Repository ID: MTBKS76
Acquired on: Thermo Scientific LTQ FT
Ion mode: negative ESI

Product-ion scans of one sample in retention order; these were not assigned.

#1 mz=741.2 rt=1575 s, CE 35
- [255.1, 11]
- [271.0, 16]
- [272.1, 5]
- [299.0, 10]
- [300.0, 100]
- [301.0, 62]
- [302.0, 5]
- [325.1, 6]
- [343.0, 17]
- [373.0, 5]
- [465.1, 4]
- [475.0, 16]
- [573.2, 5]
- [591.0, 44]
- [592.1, 10]
- [609.1, 86]
- [610.1, 14]
- [723.1, 14]

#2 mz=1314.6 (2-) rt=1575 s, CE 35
- [1268.3, 100]

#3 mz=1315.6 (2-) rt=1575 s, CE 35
- [1268.3, 100]
- [1269.3, 22]

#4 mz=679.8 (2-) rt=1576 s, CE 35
- [656.6, 100]
- [657.9, 4]
- [658.8, 3]
- [1268.3, 41]
- [1269.3, 15]
- [1314.0, 14]
- [1315.0, 4]

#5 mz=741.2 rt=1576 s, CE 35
- [255.0, 17]
- [271.0, 22]
- [272.0, 6]
- [299.3, 14]
- [300.0, 100]
- [301.0, 62]
- [325.0, 6]
- [343.1, 16]
- [373.0, 6]
- [465.1, 6]
- [475.1, 25]
- [476.0, 10]
- [573.1, 7]
- [591.1, 46]
- [592.1, 12]
- [609.0, 88]
- [610.1, 21]
- [723.1, 13]

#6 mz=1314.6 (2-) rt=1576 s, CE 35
- [1268.3, 100]

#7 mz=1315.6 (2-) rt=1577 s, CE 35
- [1268.3, 100]
- [1269.4, 22]

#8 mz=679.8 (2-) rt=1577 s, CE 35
- [656.6, 100]
- [657.7, 3]
- [1268.3, 34]
- [1269.3, 20]
- [1313.9, 13]
- [1315.0, 5]

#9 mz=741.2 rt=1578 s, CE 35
- [255.1, 10]
- [271.1, 19]
- [272.1, 4]
- [299.0, 6]
- [300.0, 100]
- [301.0, 67]
- [302.1, 6]
- [325.1, 5]
- [343.1, 13]
- [344.1, 5]
- [355.0, 4]
- [475.1, 17]
- [591.1, 45]
- [592.1, 11]
- [609.0, 81]
- [610.1, 17]
- [723.1, 10]
- [724.1, 7]

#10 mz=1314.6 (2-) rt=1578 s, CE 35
- [1268.2, 100]

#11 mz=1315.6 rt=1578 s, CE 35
- [1268.3, 100]
- [1269.3, 23]

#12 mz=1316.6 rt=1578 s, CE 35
- [1268.3, 100]
- [1269.3, 63]
- [1270.3, 10]

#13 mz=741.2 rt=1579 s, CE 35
- [255.0, 12]
- [271.0, 21]
- [273.0, 5]
- [299.3, 11]
- [300.0, 100]
- [301.0, 57]
- [302.1, 9]
- [325.0, 7]
- [343.0, 23]
- [475.1, 22]
- [476.0, 5]
- [547.0, 6]
- [573.2, 6]
- [591.1, 52]
- [592.1, 11]
- [609.1, 85]
- [610.1, 23]
- [723.1, 15]

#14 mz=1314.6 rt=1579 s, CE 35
- [1268.3, 100]

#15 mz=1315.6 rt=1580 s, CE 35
- [1268.3, 100]
- [1269.4, 26]

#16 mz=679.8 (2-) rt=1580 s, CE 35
- [656.6, 100]
- [657.9, 6]
- [1268.3, 38]
- [1269.3, 18]
- [1314.1, 11]
- [1315.1, 5]

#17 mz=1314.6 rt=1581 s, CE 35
- [1268.3, 100]

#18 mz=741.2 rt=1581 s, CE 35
- [255.0, 15]
- [271.0, 17]
- [272.1, 6]
- [299.0, 8]
- [300.0, 100]
- [301.0, 59]
- [325.0, 4]
- [343.1, 17]
- [344.2, 5]
- [474.9, 21]
- [547.1, 6]
- [573.0, 7]
- [591.0, 43]
- [592.1, 14]
- [595.0, 6]
- [609.1, 87]
- [610.2, 25]
- [723.1, 7]

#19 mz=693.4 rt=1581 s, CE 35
- [407.3, 5]
- [529.2, 100]
- [530.2, 30]
- [531.2, 5]
- [571.2, 22]
- [572.3, 8]
- [583.3, 4]

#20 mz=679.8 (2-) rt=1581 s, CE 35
- [516.0, 3]
- [632.8, 6]
- [656.6, 100]
- [657.9, 4]
- [658.8, 4]
- [660.9, 4]
- [1268.3, 39]
- [1269.3, 21]
- [1314.0, 14]
- [1315.0, 7]

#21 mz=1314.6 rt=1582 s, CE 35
- [1268.3, 100]

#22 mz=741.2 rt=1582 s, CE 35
- [255.0, 8]
- [271.0, 24]
- [299.0, 9]
- [300.0, 100]
- [301.0, 57]
- [302.0, 6]
- [343.0, 19]
- [344.0, 5]
- [475.0, 21]
- [476.1, 6]
- [547.2, 8]
- [573.3, 4]
- [591.0, 45]
- [592.2, 11]
- [593.1, 7]
- [609.1, 83]
- [610.1, 19]
- [723.0, 13]

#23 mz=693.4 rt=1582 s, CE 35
- [365.2, 3]
- [407.2, 5]
- [529.2, 100]
- [530.2, 32]
- [531.3, 4]
- [571.3, 21]
- [572.3, 8]

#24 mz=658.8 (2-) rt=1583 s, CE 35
- [599.4, 17]
- [635.7, 100]
- [1094.3, 4]
- [1226.3, 19]
- [1227.3, 9]

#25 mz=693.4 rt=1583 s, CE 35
- [365.3, 4]
- [407.3, 5]
- [529.2, 100]
- [530.2, 29]
- [531.3, 4]
- [571.2, 23]
- [572.3, 7]
- [583.3, 4]

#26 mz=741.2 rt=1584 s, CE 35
- [255.0, 11]
- [271.1, 17]
- [272.0, 5]
- [299.2, 13]
- [300.0, 89]
- [301.0, 59]
- [302.0, 6]
- [343.0, 22]
- [465.1, 6]
- [475.1, 24]
- [547.0, 9]
- [591.1, 48]
- [592.1, 10]
- [593.1, 20]
- [594.0, 8]
- [609.0, 100]
- [610.0, 26]
- [723.0, 13]

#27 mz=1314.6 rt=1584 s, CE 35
- [1268.3, 100]

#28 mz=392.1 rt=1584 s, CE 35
- [271.1, 100]
- [272.1, 12]

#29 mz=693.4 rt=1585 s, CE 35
- [365.3, 4]
- [407.2, 5]
- [529.3, 100]
- [530.3, 32]
- [531.3, 4]
- [571.3, 21]
- [572.3, 6]
- [583.3, 4]

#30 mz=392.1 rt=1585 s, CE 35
- [271.0, 100]
- [272.0, 11]

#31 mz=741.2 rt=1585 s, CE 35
- [254.9, 9]
- [271.0, 25]
- [299.3, 10]
- [300.0, 100]
- [301.0, 62]
- [302.0, 9]
- [342.9, 17]
- [373.1, 5]
- [475.0, 17]
- [476.0, 5]
- [591.0, 42]
- [592.0, 10]
- [593.1, 41]
- [594.1, 15]
- [609.1, 88]
- [610.1, 28]
- [716.8, 6]
- [723.1, 14]

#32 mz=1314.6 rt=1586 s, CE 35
- [1268.3, 100]

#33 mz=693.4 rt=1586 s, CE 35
- [365.2, 4]
- [407.3, 4]
- [529.3, 100]
- [530.3, 28]
- [531.4, 3]
- [571.3, 23]
- [572.3, 7]
- [583.2, 4]

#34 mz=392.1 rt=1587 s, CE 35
- [271.0, 100]
- [272.0, 13]

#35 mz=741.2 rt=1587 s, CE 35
- [255.0, 9]
- [271.0, 23]
- [299.2, 10]
- [299.9, 100]
- [301.0, 63]
- [301.9, 8]
- [343.0, 14]
- [475.1, 24]
- [573.0, 6]
- [591.1, 48]
- [592.1, 11]
- [593.1, 57]
- [594.2, 16]
- [595.0, 10]
- [609.1, 94]
- [610.1, 25]
- [716.4, 6]
- [723.1, 13]

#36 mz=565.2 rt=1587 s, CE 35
- [271.0, 100]
- [272.1, 13]
- [445.0, 8]

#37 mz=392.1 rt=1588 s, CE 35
- [271.0, 100]
- [272.1, 10]

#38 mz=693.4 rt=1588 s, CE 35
- [365.2, 3]
- [407.3, 5]
- [529.2, 100]
- [530.2, 31]
- [531.3, 3]
- [571.2, 22]
- [572.3, 8]
- [583.2, 4]

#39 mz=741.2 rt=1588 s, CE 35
- [255.1, 12]
- [271.1, 25]
- [298.9, 10]
- [300.0, 99]
- [300.9, 65]
- [302.0, 10]
- [343.1, 15]
- [475.0, 24]
- [476.1, 6]
- [591.0, 54]
- [592.3, 22]
- [593.1, 90]
- [594.1, 21]
- [595.1, 11]
- [609.1, 100]
- [610.1, 20]
- [716.7, 9]
- [723.1, 13]

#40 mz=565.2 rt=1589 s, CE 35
- [271.0, 100]
- [272.0, 14]
- [445.1, 7]

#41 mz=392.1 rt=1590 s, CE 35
- [271.0, 100]
- [272.1, 11]

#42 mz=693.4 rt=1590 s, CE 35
- [365.2, 3]
- [407.3, 5]
- [529.2, 100]
- [530.3, 29]
- [531.3, 4]
- [571.2, 22]
- [572.3, 7]
- [583.3, 3]

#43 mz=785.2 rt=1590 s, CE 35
- [271.0, 63]
- [391.9, 100]
- [737.5, 6]

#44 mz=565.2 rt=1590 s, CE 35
- [271.1, 100]
- [272.1, 12]
- [445.0, 7]
- [521.3, 3]

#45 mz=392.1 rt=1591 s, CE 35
- [271.0, 100]
- [272.0, 11]

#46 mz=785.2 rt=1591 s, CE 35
- [271.0, 67]
- [391.8, 100]

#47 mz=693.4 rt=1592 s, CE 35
- [407.2, 5]
- [529.3, 100]
- [530.3, 30]
- [531.3, 4]
- [571.2, 22]
- [572.2, 7]
- [583.3, 4]

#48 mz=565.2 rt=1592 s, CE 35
- [271.0, 100]
- [271.9, 14]
- [403.1, 3]
- [445.1, 10]

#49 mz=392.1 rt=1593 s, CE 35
- [271.1, 100]
- [272.0, 11]

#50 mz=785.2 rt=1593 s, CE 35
- [271.0, 67]
- [391.9, 100]

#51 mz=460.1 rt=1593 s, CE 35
- [413.9, 100]

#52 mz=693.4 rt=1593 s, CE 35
- [365.2, 3]
- [407.3, 4]
- [529.3, 100]
- [530.2, 34]
- [531.3, 3]
- [571.2, 23]
- [572.3, 9]
- [583.2, 3]

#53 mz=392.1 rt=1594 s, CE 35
- [271.0, 100]
- [272.1, 10]

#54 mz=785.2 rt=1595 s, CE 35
- [271.0, 65]
- [391.9, 100]

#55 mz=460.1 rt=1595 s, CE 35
- [414.0, 100]

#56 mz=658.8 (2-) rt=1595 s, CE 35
- [599.3, 19]
- [635.7, 100]
- [1094.3, 3]
- [1226.3, 21]
- [1227.3, 10]

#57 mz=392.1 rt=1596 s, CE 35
- [270.9, 100]
- [272.0, 11]

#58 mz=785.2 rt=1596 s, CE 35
- [271.1, 65]
- [391.9, 100]

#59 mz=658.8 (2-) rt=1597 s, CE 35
- [599.4, 14]
- [635.7, 100]
- [1094.4, 6]
- [1226.3, 18]
- [1227.4, 11]

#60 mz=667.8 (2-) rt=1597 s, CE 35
- [621.8, 29]
- [644.6, 100]

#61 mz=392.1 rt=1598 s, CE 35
- [271.0, 100]
- [272.0, 12]

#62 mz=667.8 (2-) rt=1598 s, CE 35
- [621.8, 32]
- [644.5, 100]
- [645.1, 17]

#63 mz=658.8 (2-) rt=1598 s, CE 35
- [599.4, 14]
- [635.7, 100]
- [1094.4, 3]
- [1226.3, 21]
- [1227.4, 9]

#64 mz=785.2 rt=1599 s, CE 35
- [271.0, 68]
- [392.0, 100]
- [737.7, 5]

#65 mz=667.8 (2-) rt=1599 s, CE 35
- [621.8, 26]
- [644.6, 100]

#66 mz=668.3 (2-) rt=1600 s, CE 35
- [621.7, 13]
- [622.3, 10]
- [644.7, 100]

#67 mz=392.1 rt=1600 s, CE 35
- [271.0, 100]
- [272.1, 12]

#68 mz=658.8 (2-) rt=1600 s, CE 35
- [599.4, 17]
- [635.7, 100]
- [1094.3, 4]
- [1226.3, 20]
- [1227.4, 9]

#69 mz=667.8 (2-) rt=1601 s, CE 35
- [621.8, 34]
- [644.4, 100]
- [645.1, 25]
- [1244.3, 3]

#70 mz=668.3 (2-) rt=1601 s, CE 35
- [621.9, 25]
- [644.1, 4]
- [644.7, 100]
- [645.7, 5]

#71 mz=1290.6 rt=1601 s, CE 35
- [1066.6, 8]
- [1126.3, 21]
- [1127.3, 18]
- [1128.4, 7]
- [1129.5, 8]
- [1156.4, 12]
- [1157.8, 8]
- [1193.5, 7]
- [1227.1, 14]
- [1242.1, 6]
- [1244.2, 12]
- [1245.4, 5]
- [1250.7, 16]
- [1251.6, 11]
- [1268.4, 100]
- [1269.4, 52]
- [1270.3, 36]
- [1271.3, 13]

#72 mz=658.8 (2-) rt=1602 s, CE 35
- [599.3, 25]
- [635.6, 100]
- [1094.2, 5]
- [1226.3, 24]
- [1227.4, 9]

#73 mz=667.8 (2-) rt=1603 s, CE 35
- [621.8, 25]
- [644.6, 100]

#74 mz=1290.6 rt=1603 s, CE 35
- [1064.5, 6]
- [1065.5, 6]
- [1066.4, 9]
- [1090.2, 9]
- [1126.3, 43]
- [1127.3, 6]
- [1128.1, 9]
- [1129.2, 6]
- [1193.0, 10]
- [1226.6, 6]
- [1231.3, 6]
- [1242.6, 6]
- [1244.2, 15]
- [1250.6, 13]
- [1268.4, 100]
- [1269.5, 64]
- [1270.4, 29]
- [1271.3, 15]
